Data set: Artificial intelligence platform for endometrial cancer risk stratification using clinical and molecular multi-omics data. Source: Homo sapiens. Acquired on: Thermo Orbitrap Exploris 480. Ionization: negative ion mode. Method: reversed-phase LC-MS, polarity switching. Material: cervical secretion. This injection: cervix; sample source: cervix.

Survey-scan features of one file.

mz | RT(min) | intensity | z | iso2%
596.533 | 0.76 | 5.0e5 | - | -
636.520 | 0.76 | 5.0e5 | - | -
226.816 | 0.76 | 4.8e5 | - | -
189.989 | 0.76 | 4.7e5 | - | -
808.399 | 0.76 | 4.6e5 | - | -
556.597 | 0.76 | 4.4e5 | - | -
638.517 | 0.76 | 4.3e5 | - | -
193.035 | 0.76 | 3.9e5 | - | -
694.479 | 0.76 | 3.8e5 | - | -
710.452 | 0.76 | 3.7e5 | - | -
80.965 | 0.76 | 3.7e5 | - | -
269.929 | 0.76 | 3.6e5 | - | -
842.345 | 0.76 | 3.6e5 | - | -
396.115 | 0.76 | 3.5e5 | - | -
103.004 | 0.76 | 3.2e5 | - | -
608.512 | 0.76 | 3.2e5 | - | -
618.549 | 0.76 | 3.1e5 | - | -
650.498 | 0.76 | 2.9e5 | - | -
390.709 | 0.76 | 2.4e5 | - | -
328.756 | 0.77 | 2.5e6 | - | -
75.009 | 0.77 | 2.3e6 | - | -
458.651 | 0.77 | 2.0e6 | - | -
446.671 | 0.77 | 1.5e6 | - | -
258.075 | 0.77 | 1.3e6 | - | -
574.568 | 0.77 | 1.3e6 | - | -
333.059 | 0.77 | 8.2e5 | - | -
476.622 | 0.77 | 8.1e5 | - | -
474.624 | 0.77 | 7.8e5 | - | -
209.961 | 0.77 | 7.7e5 | - | -
464.642 | 0.77 | 7.3e5 | - | -
545.172 | 0.77 | 6.7e5 | - | -
300.749 | 0.77 | 6.5e5 | - | -
817.107 | 0.77 | 6.2e5 | - | -
536.577 | 0.77 | 6.0e5 | - | -
498.638 | 0.77 | 6.0e5 | - | -
634.523 | 0.77 | 5.9e5 | - | -
222.098 | 0.77 | 5.7e5 | - | -
447.062 | 0.77 | 5.4e5 | - | -
404.686 | 0.77 | 5.4e5 | - | -
260.072 | 0.77 | 5.1e5 | - | -
826.370 | 0.77 | 5.0e5 | - | -
298.752 | 0.77 | 4.6e5 | - | -
775.123 | 0.77 | 4.6e5 | - | -
346.728 | 0.77 | 4.4e5 | - | -
824.373 | 0.77 | 4.0e5 | - | -
538.574 | 0.77 | 4.0e5 | - | -
696.475 | 0.77 | 3.7e5 | - | -
830.365 | 0.77 | 3.5e5 | - | -
610.510 | 0.77 | 3.5e5 | - | -
163.025 | 0.77 | 3.3e5 | - | -
750.441 | 0.77 | 3.0e5 | - | -
136.007 | 0.77 | 2.9e5 | - | -
280.020 | 0.77 | 2.8e5 | - | -
885.455 | 0.77 | 2.3e5 | - | -
420.660 | 0.77 | 2.3e5 | - | -
108.902 | 0.78 | 2.8e6 | - | -
337.077 | 0.78 | 1.3e6 | - | -
153.869 | 0.78 | 1.1e6 | - | -
344.998 | 0.78 | 1.1e6 | - | -
342.733 | 0.78 | 1.1e6 | - | -
144.067 | 0.78 | 8.9e5 | - | -
174.839 | 0.78 | 8.1e5 | - | -
522.601 | 0.78 | 7.6e5 | - | -
274.104 | 0.78 | 7.2e5 | - | -
172.842 | 0.78 | 7.0e5 | - | -
921.202 | 0.78 | 6.7e5 | - | -
125.018 | 0.78 | 5.8e5 | - | -
923.200 | 0.78 | 5.7e5 | - | -
135.895 | 0.78 | 5.7e5 | - | -
199.968 | 0.78 | 2.6e5 | - | -
226.996 | 0.79 | 2.7e6 | - | -
158.847 | 0.79 | 2.0e6 | - | -
130.889 | 0.79 | 1.8e6 | - | -
173.057 | 0.79 | 1.7e6 | - | -
1025.296 | 0.79 | 1.7e6 | 1 | 39
128.892 | 0.79 | 1.5e6 | - | -
207.051 | 0.79 | 1.2e6 | - | -
531.132 | 0.79 | 1.1e6 | - | -
530.133 | 0.79 | 1.1e6 | - | -
693.185 | 0.79 | 9.8e5 | - | -
273.038 | 0.79 | 7.7e5 | - | -
611.662 | 0.79 | 7.6e5 | - | -
312.921 | 0.79 | 6.3e5 | - | -
617.692 | 0.79 | 5.0e5 | - | -
219.927 | 0.79 | 4.8e5 | - | -
314.918 | 0.79 | 4.4e5 | - | -
418.663 | 0.79 | 4.1e5 | - | -
211.958 | 0.79 | 3.7e5 | - | -
112.040 | 0.79 | 3.3e5 | - | -
673.231 | 0.79 | 2.8e5 | - | -
315.884 | 0.79 | 2.7e5 | - | -
361.091 | 0.81 | 2.6e6 | - | -
116.072 | 0.81 | 2.6e6 | - | -
219.855 | 0.81 | 2.5e6 | - | -
115.004 | 0.81 | 1.4e6 | - | -
692.186 | 0.81 | 1.0e6 | 2 | -
110.976 | 0.81 | 9.3e5 | - | -
363.088 | 0.81 | 8.0e5 | - | -
231.941 | 0.81 | 7.9e5 | - | -
199.011 | 0.81 | 6.9e5 | - | -
